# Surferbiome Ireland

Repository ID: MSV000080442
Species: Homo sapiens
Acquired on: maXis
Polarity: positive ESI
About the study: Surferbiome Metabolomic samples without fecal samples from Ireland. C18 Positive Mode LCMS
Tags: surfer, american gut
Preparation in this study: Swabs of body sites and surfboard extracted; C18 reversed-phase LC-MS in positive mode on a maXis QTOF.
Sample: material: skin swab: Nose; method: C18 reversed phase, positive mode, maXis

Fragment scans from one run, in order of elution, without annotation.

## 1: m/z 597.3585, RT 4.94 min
MZ 125.0949 INT 13
MZ 159.1210 INT 10
MZ 165.0867 INT 13
MZ 179.1021 INT 12
MZ 197.1172 INT 11
MZ 202.1367 INT 10
MZ 227.1294 INT 14
MZ 239.1270 INT 13
MZ 281.1366 INT 11
MZ 353.2296 INT 11
MZ 379.2076 INT 11
MZ 391.2103 INT 11
MZ 409.2548 INT 14
MZ 565.3027 INT 12
MZ 578.3334 INT 11
MZ 581.3094 INT 12
MZ 595.3387 INT 28
MZ 597.3627 INT 100

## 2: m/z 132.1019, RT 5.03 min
MZ 86.0952 INT 60
MZ 87.0961 INT 3
MZ 132.1002 INT 100

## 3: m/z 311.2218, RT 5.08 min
MZ 91.0534 INT 61
MZ 107.0835 INT 87
MZ 108.0752 INT 59
MZ 109.1379 INT 59
MZ 133.1007 INT 81
MZ 137.0535 INT 66
MZ 138.1027 INT 75
MZ 153.1329 INT 57
MZ 153.8619 INT 67
MZ 181.0574 INT 58
MZ 190.2081 INT 62
MZ 205.0839 INT 70
MZ 209.1489 INT 61
MZ 211.0853 INT 61
MZ 219.1373 INT 68
MZ 275.1997 INT 96
MZ 277.2143 INT 94
MZ 293.2096 INT 100

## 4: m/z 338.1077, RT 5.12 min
MZ 107.0862 INT 22
MZ 121.0308 INT 15
MZ 122.1641 INT 15
MZ 133.0638 INT 17
MZ 137.0696 INT 17
MZ 141.0946 INT 17
MZ 153.0884 INT 17
MZ 191.1466 INT 16
MZ 221.1160 INT 18
MZ 241.0919 INT 16
MZ 254.2135 INT 15
MZ 305.2150 INT 17
MZ 305.3018 INT 15
MZ 317.1153 INT 15
MZ 321.0033 INT 16
MZ 331.2264 INT 15
MZ 336.1501 INT 19
MZ 338.1088 INT 100

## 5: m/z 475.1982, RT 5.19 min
MZ 117.0898 INT 29
MZ 125.0928 INT 11
MZ 149.0211 INT 37
MZ 149.0606 INT 35
MZ 150.0604 INT 12
MZ 163.0759 INT 100
MZ 193.0856 INT 26
MZ 193.1197 INT 15
MZ 194.0856 INT 14
MZ 206.1157 INT 14
MZ 221.1178 INT 11
MZ 267.1609 INT 9
MZ 355.7290 INT 9
MZ 415.1873 INT 22
MZ 417.1878 INT 10
MZ 443.3092 INT 15
MZ 473.2477 INT 18
MZ 475.2038 INT 46

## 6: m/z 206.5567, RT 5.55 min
MZ 102.9424 INT 28
MZ 105.0326 INT 100
MZ 138.0981 INT 32
MZ 155.1072 INT 22
MZ 161.0000 INT 24
MZ 164.1170 INT 24
MZ 165.1142 INT 26
MZ 174.0807 INT 40
MZ 179.0019 INT 63
MZ 180.0052 INT 26
MZ 188.0786 INT 27
MZ 194.9473 INT 36
MZ 194.9806 INT 23
MZ 195.0435 INT 39
MZ 196.1187 INT 37
MZ 197.0177 INT 26
MZ 199.0036 INT 30
MZ 205.0185 INT 23

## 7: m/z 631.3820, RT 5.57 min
MZ 149.0603 INT 100
MZ 150.0637 INT 9
MZ 151.0669 INT 5
MZ 221.2227 INT 4
MZ 227.1243 INT 4
MZ 245.1346 INT 5
MZ 263.2357 INT 4
MZ 279.2305 INT 4
MZ 281.2459 INT 15
MZ 297.2083 INT 3
MZ 298.2423 INT 3
MZ 299.2571 INT 20
MZ 300.2593 INT 6
MZ 313.1811 INT 4
MZ 315.1196 INT 7
MZ 317.2692 INT 4
MZ 337.1071 INT 10
MZ 411.2447 INT 3

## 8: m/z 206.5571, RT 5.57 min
MZ 103.8945 INT 20
MZ 105.0330 INT 100
MZ 106.0410 INT 17
MZ 117.0686 INT 21
MZ 149.0598 INT 14
MZ 160.9979 INT 19
MZ 165.1116 INT 13
MZ 172.1166 INT 23
MZ 174.0334 INT 9
MZ 179.0063 INT 11
MZ 180.0104 INT 18
MZ 181.0520 INT 15
MZ 195.0457 INT 22
MZ 197.0152 INT 40
MZ 204.0262 INT 20
MZ 204.0531 INT 25

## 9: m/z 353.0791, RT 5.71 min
MZ 92.0607 INT 21
MZ 99.0794 INT 32
MZ 119.0882 INT 25
MZ 123.0778 INT 23
MZ 135.1140 INT 25
MZ 149.0914 INT 23
MZ 203.1273 INT 22
MZ 206.1574 INT 26
MZ 221.0897 INT 28
MZ 222.1462 INT 25
MZ 245.2250 INT 57
MZ 293.0695 INT 21
MZ 297.1502 INT 22
MZ 335.2869 INT 22
MZ 337.1063 INT 21
MZ 337.2720 INT 29
MZ 351.2417 INT 34
MZ 353.0775 INT 100

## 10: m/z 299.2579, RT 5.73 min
MZ 95.0466 INT 39
MZ 123.1131 INT 78
MZ 137.0977 INT 43
MZ 141.1302 INT 52
MZ 147.1174 INT 51
MZ 151.0761 INT 36
MZ 155.1064 INT 45
MZ 157.1239 INT 53
MZ 165.1235 INT 39
MZ 179.1766 INT 36
MZ 183.1793 INT 42
MZ 233.2191 INT 37
MZ 243.0778 INT 46
MZ 247.1328 INT 40
MZ 258.2740 INT 36
MZ 279.2309 INT 44
MZ 281.2406 INT 38
MZ 299.2622 INT 100

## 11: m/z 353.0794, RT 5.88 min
MZ 91.0546 INT 61
MZ 115.0770 INT 42
MZ 123.1186 INT 79
MZ 127.0749 INT 41
MZ 133.0572 INT 41
MZ 133.1019 INT 42
MZ 163.1539 INT 42
MZ 165.0913 INT 42
MZ 208.1786 INT 42
MZ 245.1465 INT 42
MZ 245.2296 INT 41
MZ 263.2372 INT 90
MZ 297.2086 INT 47
MZ 306.2410 INT 41
MZ 337.2716 INT 96
MZ 340.1938 INT 47
MZ 351.1195 INT 100
MZ 353.0771 INT 55

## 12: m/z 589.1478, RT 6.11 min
MZ 133.0840 INT 33
MZ 134.1070 INT 38
MZ 137.0209 INT 23
MZ 177.1133 INT 30
MZ 184.0789 INT 23
MZ 188.1439 INT 25
MZ 189.1650 INT 24
MZ 219.2108 INT 24
MZ 227.1242 INT 26
MZ 232.0609 INT 23
MZ 341.8416 INT 23
MZ 365.1350 INT 42
MZ 399.2372 INT 30
MZ 438.7122 INT 25
MZ 552.3010 INT 29
MZ 587.3135 INT 35
MZ 587.3920 INT 41
MZ 589.1516 INT 100

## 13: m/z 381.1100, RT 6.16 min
MZ 139.1159 INT 9
MZ 161.1307 INT 10
MZ 163.1125 INT 11
MZ 175.1417 INT 10
MZ 177.1123 INT 10
MZ 179.1472 INT 9
MZ 199.1436 INT 12
MZ 233.1916 INT 8
MZ 251.1298 INT 11
MZ 264.0787 INT 10
MZ 287.2015 INT 10
MZ 305.9344 INT 8
MZ 322.6866 INT 11
MZ 363.2615 INT 9
MZ 363.2892 INT 8
MZ 379.1480 INT 9
MZ 379.2292 INT 10
MZ 381.1096 INT 100

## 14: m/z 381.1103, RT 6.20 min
MZ 108.0380 INT 9
MZ 123.1197 INT 9
MZ 141.0924 INT 10
MZ 151.1127 INT 8
MZ 155.1022 INT 9
MZ 175.0156 INT 8
MZ 224.1623 INT 10
MZ 247.1734 INT 10
MZ 255.2037 INT 9
MZ 261.2203 INT 10
MZ 306.9299 INT 9
MZ 310.2367 INT 8
MZ 357.2039 INT 8
MZ 362.3618 INT 8
MZ 365.3174 INT 16
MZ 379.2256 INT 8
MZ 379.2722 INT 9
MZ 381.1113 INT 100

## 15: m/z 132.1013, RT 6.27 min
MZ 86.0960 INT 64
MZ 132.1020 INT 100

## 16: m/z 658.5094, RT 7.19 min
MZ 89.0602 INT 22
MZ 117.0929 INT 11
MZ 126.0885 INT 9
MZ 133.0854 INT 10
MZ 163.1431 INT 10
MZ 177.1145 INT 9
MZ 206.1442 INT 8
MZ 225.1306 INT 9
MZ 227.1265 INT 12
MZ 399.3794 INT 8
MZ 437.3361 INT 10
MZ 459.2831 INT 10
MZ 483.3663 INT 9
MZ 607.4348 INT 9
MZ 641.4797 INT 19
MZ 642.4790 INT 8
MZ 656.4929 INT 11
MZ 658.5112 INT 100

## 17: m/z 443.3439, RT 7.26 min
MZ 86.0991 INT 6
MZ 121.0967 INT 4
MZ 133.1007 INT 4
MZ 161.1385 INT 3
MZ 165.1270 INT 4
MZ 221.1263 INT 4
MZ 221.2287 INT 4
MZ 258.8559 INT 4
MZ 260.8939 INT 4
MZ 267.1718 INT 5
MZ 282.1643 INT 3
MZ 289.1185 INT 5
MZ 354.2348 INT 4
MZ 389.1758 INT 4
MZ 408.2793 INT 4
MZ 409.3283 INT 5
MZ 441.3307 INT 8
MZ 443.3381 INT 100

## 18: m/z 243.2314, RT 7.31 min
MZ 85.1115 INT 26
MZ 97.1002 INT 25
MZ 97.1198 INT 24
MZ 103.0756 INT 21
MZ 109.1006 INT 22
MZ 111.0778 INT 10
MZ 121.1033 INT 21
MZ 139.1091 INT 10
MZ 149.0988 INT 19
MZ 153.0937 INT 16
MZ 170.1664 INT 20
MZ 173.9838 INT 17
MZ 182.9105 INT 21
MZ 191.1635 INT 18
MZ 225.1070 INT 24
MZ 241.2159 INT 17
MZ 243.2340 INT 100

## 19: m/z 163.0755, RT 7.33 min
MZ 77.0241 INT 11
MZ 104.0729 INT 6
MZ 105.0343 INT 24
MZ 121.9622 INT 9
MZ 136.9883 INT 3
MZ 163.0737 INT 100

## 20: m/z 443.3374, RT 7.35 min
MZ 89.0606 INT 8
MZ 123.1167 INT 8
MZ 145.0464 INT 10
MZ 151.0736 INT 8
MZ 159.1135 INT 8
MZ 179.0707 INT 8
MZ 217.1398 INT 14
MZ 239.1800 INT 8
MZ 248.1369 INT 8
MZ 278.2943 INT 7
MZ 283.2940 INT 8
MZ 416.3193 INT 8
MZ 424.3764 INT 11
MZ 425.3405 INT 12
MZ 426.3457 INT 9
MZ 427.3694 INT 10
MZ 441.3158 INT 9
MZ 443.3355 INT 100

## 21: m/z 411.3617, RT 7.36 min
MZ 95.0873 INT 65
MZ 97.0982 INT 33
MZ 103.0654 INT 36
MZ 135.1149 INT 54
MZ 140.1096 INT 39
MZ 157.0973 INT 34
MZ 165.1576 INT 33
MZ 196.1251 INT 65
MZ 199.1446 INT 44
MZ 221.1481 INT 33
MZ 225.1635 INT 53
MZ 227.1298 INT 33
MZ 251.2087 INT 39
MZ 262.1282 INT 41
MZ 384.0369 INT 35
MZ 391.3287 INT 63
MZ 392.3468 INT 45
MZ 411.3653 INT 100

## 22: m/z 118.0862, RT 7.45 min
MZ 97.2785 INT 43
MZ 118.0869 INT 100

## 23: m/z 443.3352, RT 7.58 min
MZ 101.0652 INT 8
MZ 132.1016 INT 6
MZ 135.1125 INT 11
MZ 163.1100 INT 7
MZ 164.1550 INT 6
MZ 173.0984 INT 7
MZ 173.1346 INT 6
MZ 189.1294 INT 6
MZ 191.1440 INT 6
MZ 243.2078 INT 7
MZ 312.1230 INT 7
MZ 315.0926 INT 6
MZ 363.3044 INT 6
MZ 379.3363 INT 8
MZ 423.3631 INT 8
MZ 426.3490 INT 7
MZ 441.3385 INT 13
MZ 443.3329 INT 100

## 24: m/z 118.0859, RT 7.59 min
MZ 117.7426 INT 12
MZ 117.8807 INT 8
MZ 117.9844 INT 4
MZ 118.0873 INT 100
MZ 118.1788 INT 9
MZ 118.2025 INT 11
MZ 118.2847 INT 3
MZ 118.3539 INT 5
MZ 118.5399 INT 5

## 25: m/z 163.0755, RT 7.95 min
MZ 105.0322 INT 61
MZ 135.9713 INT 14
MZ 137.9697 INT 26
MZ 163.0771 INT 100

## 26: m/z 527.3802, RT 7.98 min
MZ 95.0879 INT 31
MZ 125.0983 INT 42
MZ 133.0882 INT 43
MZ 151.1132 INT 55
MZ 187.1525 INT 29
MZ 201.1625 INT 50
MZ 227.1296 INT 93
MZ 241.1440 INT 32
MZ 245.1402 INT 59
MZ 269.2249 INT 34
MZ 327.2008 INT 30
MZ 339.2901 INT 67
MZ 449.3438 INT 79
MZ 467.3555 INT 88
MZ 468.3498 INT 47
MZ 509.3867 INT 100
MZ 510.4022 INT 44
MZ 525.3722 INT 44

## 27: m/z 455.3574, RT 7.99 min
MZ 95.0854 INT 36
MZ 137.1347 INT 39
MZ 149.1287 INT 84
MZ 161.1336 INT 32
MZ 179.1876 INT 51
MZ 187.1468 INT 46
MZ 195.1251 INT 33
MZ 203.1824 INT 49
MZ 217.1542 INT 46
MZ 227.1818 INT 38
MZ 317.1976 INT 37
MZ 395.3463 INT 49
MZ 421.3562 INT 46
MZ 424.3442 INT 35
MZ 437.3380 INT 61
MZ 452.3665 INT 33
MZ 453.3539 INT 49
MZ 455.3594 INT 100

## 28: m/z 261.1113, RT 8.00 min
MZ 125.0618 INT 16
MZ 137.1328 INT 11
MZ 149.0916 INT 13
MZ 183.1365 INT 13
MZ 185.8012 INT 4
MZ 219.1053 INT 15
MZ 220.1658 INT 15
MZ 261.1100 INT 100

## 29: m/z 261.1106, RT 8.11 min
MZ 180.9319 INT 13
MZ 219.1229 INT 6
MZ 220.1422 INT 9
MZ 245.2430 INT 14
MZ 261.1110 INT 100

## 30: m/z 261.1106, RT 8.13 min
MZ 121.0990 INT 17
MZ 163.0900 INT 10
MZ 163.1788 INT 4
MZ 180.9961 INT 9
MZ 184.0981 INT 14
MZ 207.0130 INT 10
MZ 207.0988 INT 9
MZ 207.1360 INT 18
MZ 207.1732 INT 15
MZ 221.1313 INT 14
MZ 225.1459 INT 15
MZ 226.1043 INT 10
MZ 227.1607 INT 13
MZ 238.1509 INT 14
MZ 240.0967 INT 11
MZ 243.1556 INT 14
MZ 245.2275 INT 8
MZ 261.1117 INT 100

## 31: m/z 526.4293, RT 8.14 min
MZ 82.0243 INT 36
MZ 83.0881 INT 37
MZ 127.1504 INT 45
MZ 130.0954 INT 35
MZ 133.0818 INT 38
MZ 153.0938 INT 33
MZ 195.1380 INT 40
MZ 209.0831 INT 35
MZ 235.2121 INT 38
MZ 253.1426 INT 46
MZ 254.1572 INT 33
MZ 341.2030 INT 34
MZ 509.4031 INT 100
MZ 510.4047 INT 38
MZ 524.3730 INT 44
MZ 524.4075 INT 42
MZ 524.4469 INT 35
MZ 526.4275 INT 82

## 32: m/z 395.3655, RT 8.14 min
MZ 83.0863 INT 44
MZ 105.0711 INT 26
MZ 127.0718 INT 29
MZ 133.0871 INT 26
MZ 135.1174 INT 29
MZ 139.1465 INT 28
MZ 145.1007 INT 26
MZ 159.1175 INT 57
MZ 160.1259 INT 30
MZ 183.9067 INT 27
MZ 215.1802 INT 48
MZ 233.1770 INT 26
MZ 254.8548 INT 27
MZ 352.3670 INT 28
MZ 376.3475 INT 33
MZ 377.3267 INT 56
MZ 393.3505 INT 34
MZ 395.3655 INT 100

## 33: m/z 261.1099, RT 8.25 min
MZ 125.1105 INT 11
MZ 125.9479 INT 5
MZ 135.1126 INT 12
MZ 144.1094 INT 10
MZ 167.1073 INT 12
MZ 175.9662 INT 8
MZ 197.2101 INT 13
MZ 198.1380 INT 13
MZ 201.1573 INT 10
MZ 243.1057 INT 10
MZ 243.1614 INT 11
MZ 259.2268 INT 15
MZ 261.1110 INT 100

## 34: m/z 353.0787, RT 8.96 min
MZ 97.0964 INT 54
MZ 155.1421 INT 30
MZ 167.0639 INT 54
MZ 206.9473 INT 38
MZ 209.8715 INT 49
MZ 211.2069 INT 44
MZ 230.1455 INT 42
MZ 233.0829 INT 27
MZ 276.0114 INT 39
MZ 299.2995 INT 46
MZ 307.2509 INT 27
MZ 335.2785 INT 43
MZ 337.1359 INT 29
MZ 351.0362 INT 26
MZ 351.1808 INT 34
MZ 351.2104 INT 100
MZ 351.2572 INT 34
MZ 353.0788 INT 98

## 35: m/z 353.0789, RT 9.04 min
MZ 89.0608 INT 29
MZ 95.0487 INT 35
MZ 127.1423 INT 28
MZ 151.1057 INT 32
MZ 152.0969 INT 61
MZ 185.0434 INT 31
MZ 189.1626 INT 29
MZ 195.1002 INT 26
MZ 283.0335 INT 28
MZ 286.0379 INT 27
MZ 287.0641 INT 35
MZ 310.3142 INT 21
MZ 333.1802 INT 22
MZ 333.2221 INT 29
MZ 334.3231 INT 28
MZ 351.1796 INT 64
MZ 351.2164 INT 100
MZ 353.0781 INT 75

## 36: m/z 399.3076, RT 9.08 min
MZ 169.1541 INT 7
MZ 175.1473 INT 8
MZ 203.1104 INT 5
MZ 210.1306 INT 7
MZ 213.1235 INT 5
MZ 223.1667 INT 5
MZ 229.1513 INT 5
MZ 231.1416 INT 5
MZ 255.1531 INT 5
MZ 297.1401 INT 5
MZ 299.1687 INT 6
MZ 313.1744 INT 5
MZ 345.2427 INT 6
MZ 349.3324 INT 6
MZ 350.1949 INT 7
MZ 365.1982 INT 5
MZ 397.2921 INT 13
MZ 399.3094 INT 100

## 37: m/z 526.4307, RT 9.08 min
MZ 89.0607 INT 12
MZ 133.0859 INT 27
MZ 142.9362 INT 19
MZ 173.1510 INT 14
MZ 177.1139 INT 18
MZ 181.1486 INT 12
MZ 211.9904 INT 12
MZ 227.0378 INT 12
MZ 243.1246 INT 13
MZ 309.1841 INT 12
MZ 315.2885 INT 17
MZ 327.2010 INT 17
MZ 327.2525 INT 12
MZ 337.1083 INT 20
MZ 485.3541 INT 18
MZ 509.4016 INT 24
MZ 510.4184 INT 15
MZ 526.4305 INT 100

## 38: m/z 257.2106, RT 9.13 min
MZ 95.0854 INT 20
MZ 111.0820 INT 16
MZ 141.0879 INT 16
MZ 157.9299 INT 16
MZ 163.0570 INT 21
MZ 163.0773 INT 31
MZ 165.0786 INT 23
MZ 169.9202 INT 20
MZ 181.1299 INT 12
MZ 213.1671 INT 22
MZ 214.1172 INT 19
MZ 217.0973 INT 21
MZ 219.1906 INT 12
MZ 221.1431 INT 13
MZ 232.1521 INT 22
MZ 239.0966 INT 19
MZ 240.1397 INT 18
MZ 257.2124 INT 100

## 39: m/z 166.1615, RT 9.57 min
MZ 97.1120 INT 7
MZ 107.1004 INT 16
MZ 120.1605 INT 2
MZ 124.1353 INT 58
MZ 124.9941 INT 2
MZ 125.1311 INT 9
MZ 149.1293 INT 8
MZ 150.1093 INT 4
MZ 150.1337 INT 10
MZ 151.0658 INT 8
MZ 166.1611 INT 100

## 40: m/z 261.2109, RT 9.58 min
MZ 78.0184 INT 10
MZ 96.9142 INT 16
MZ 126.0745 INT 17
MZ 133.1565 INT 18
MZ 136.8432 INT 13
MZ 137.1132 INT 13
MZ 164.1444 INT 13
MZ 167.1763 INT 17
MZ 179.1737 INT 13
MZ 179.2109 INT 15
MZ 184.1660 INT 17
MZ 185.1710 INT 15
MZ 200.1306 INT 10
MZ 203.1770 INT 14
MZ 221.2427 INT 16
MZ 238.0888 INT 10
MZ 259.2466 INT 13
MZ 261.2105 INT 100

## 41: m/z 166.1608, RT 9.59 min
MZ 94.9707 INT 6
MZ 108.0444 INT 6
MZ 110.1146 INT 6
MZ 117.1136 INT 5
MZ 120.1257 INT 5
MZ 124.1021 INT 4
MZ 124.1336 INT 83
MZ 124.1553 INT 6
MZ 125.1208 INT 5
MZ 125.1256 INT 5
MZ 126.1214 INT 5
MZ 138.1534 INT 6
MZ 147.1522 INT 5
MZ 148.1409 INT 6
MZ 149.1293 INT 5
MZ 151.0095 INT 5
MZ 151.0641 INT 4
MZ 166.1620 INT 100

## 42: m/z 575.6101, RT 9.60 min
MZ 95.1238 INT 14
MZ 147.1426 INT 12
MZ 219.8844 INT 13
MZ 234.1812 INT 13
MZ 243.1620 INT 12
MZ 261.2111 INT 41
MZ 261.2452 INT 24
MZ 319.3482 INT 14
MZ 337.2340 INT 27
MZ 338.2332 INT 17
MZ 359.3397 INT 12
MZ 365.2784 INT 47
MZ 507.5943 INT 100
MZ 507.6941 INT 14
MZ 508.5927 INT 29
MZ 509.6017 INT 16
MZ 558.7230 INT 14
MZ 573.6741 INT 13

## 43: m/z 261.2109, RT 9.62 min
MZ 77.0557 INT 16
MZ 120.1260 INT 16
MZ 149.1541 INT 13
MZ 160.1726 INT 15
MZ 162.1489 INT 13
MZ 163.0845 INT 13
MZ 176.7950 INT 5
MZ 184.1801 INT 15
MZ 203.1493 INT 9
MZ 217.0787 INT 9
MZ 225.2359 INT 22
MZ 229.2309 INT 15
MZ 242.2150 INT 6
MZ 243.2186 INT 10
MZ 251.8107 INT 15
MZ 253.9100 INT 11
MZ 254.2871 INT 3
MZ 261.2142 INT 100

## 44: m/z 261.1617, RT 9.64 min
MZ 90.9926 INT 17
MZ 99.0604 INT 14
MZ 100.9591 INT 11
MZ 123.9901 INT 16
MZ 125.0549 INT 18
MZ 132.1261 INT 15
MZ 167.1400 INT 16
MZ 184.1331 INT 16
MZ 201.1373 INT 17
MZ 219.1330 INT 12
MZ 220.0963 INT 11
MZ 225.1954 INT 42
MZ 245.2003 INT 22
MZ 246.1662 INT 13
MZ 257.7656 INT 11
MZ 259.1526 INT 13
MZ 259.2198 INT 14
MZ 261.1656 INT 100

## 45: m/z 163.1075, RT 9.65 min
MZ 86.9258 INT 2
MZ 105.0554 INT 45
MZ 106.0567 INT 19
MZ 121.1115 INT 15
MZ 144.0827 INT 21
MZ 163.1104 INT 100

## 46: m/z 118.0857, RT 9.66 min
MZ 84.8512 INT 24
MZ 102.4126 INT 22
MZ 118.0858 INT 100

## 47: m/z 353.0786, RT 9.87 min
MZ 90.9769 INT 32
MZ 97.0983 INT 29
MZ 136.0873 INT 33
MZ 150.1054 INT 24
MZ 158.9633 INT 24
MZ 160.0353 INT 29
MZ 211.1721 INT 25
MZ 216.9206 INT 54
MZ 217.0972 INT 26
MZ 226.9480 INT 26
MZ 230.1484 INT 36
MZ 231.1295 INT 37
MZ 290.1505 INT 29
MZ 332.7955 INT 25
MZ 334.3094 INT 24
MZ 351.1757 INT 42
MZ 351.2174 INT 100
MZ 353.0785 INT 92

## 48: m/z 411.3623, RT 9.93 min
MZ 84.0512 INT 7
MZ 107.0485 INT 6
MZ 109.0611 INT 7
MZ 124.0899 INT 7
MZ 135.1180 INT 6
MZ 149.1351 INT 8
MZ 158.9657 INT 10
MZ 173.1300 INT 6
MZ 185.1270 INT 6
MZ 186.1073 INT 8
MZ 203.0564 INT 9
MZ 205.0811 INT 7
MZ 216.9166 INT 12
MZ 280.1645 INT 6
MZ 281.2268 INT 6
MZ 355.2285 INT 6
MZ 366.3650 INT 6
MZ 411.3615 INT 100

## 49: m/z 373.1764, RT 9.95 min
MZ 87.9742 INT 62
MZ 127.1334 INT 83
MZ 148.0910 INT 99
MZ 163.0851 INT 71
MZ 176.0010 INT 61
MZ 179.0973 INT 100
MZ 205.0816 INT 81
MZ 213.1181 INT 76
MZ 253.1223 INT 75
MZ 254.1416 INT 79
MZ 305.8590 INT 82
MZ 313.1742 INT 83
MZ 314.2065 INT 67
MZ 334.1464 INT 96
MZ 337.3589 INT 93
MZ 371.1947 INT 75
MZ 371.2289 INT 67
MZ 371.3134 INT 75

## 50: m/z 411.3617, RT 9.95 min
MZ 97.1024 INT 18
MZ 117.0925 INT 19
MZ 157.1019 INT 17
MZ 159.1315 INT 20
MZ 196.1235 INT 16
MZ 205.0132 INT 16
MZ 214.1582 INT 14
MZ 216.9227 INT 20
MZ 218.9231 INT 17
MZ 237.1461 INT 17
MZ 242.0414 INT 18
MZ 250.1362 INT 19
MZ 273.0605 INT 14
MZ 295.2487 INT 16
MZ 365.2975 INT 16
MZ 395.2755 INT 15
MZ 395.3823 INT 15
MZ 411.3652 INT 100

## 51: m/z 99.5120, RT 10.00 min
MZ 78.0016 INT 26
MZ 79.0169 INT 33
MZ 80.0202 INT 16
MZ 80.9905 INT 14
MZ 83.0645 INT 14
MZ 87.0030 INT 100
MZ 88.0034 INT 21
MZ 88.0229 INT 34
MZ 89.0025 INT 17
MZ 90.9505 INT 18
MZ 96.0104 INT 54
MZ 97.0080 INT 98
MZ 97.0307 INT 11
MZ 98.0068 INT 18

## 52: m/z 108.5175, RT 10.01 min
MZ 87.0049 INT 84
MZ 98.0161 INT 100
MZ 100.0645 INT 35

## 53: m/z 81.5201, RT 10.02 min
MZ 79.0164 INT 100
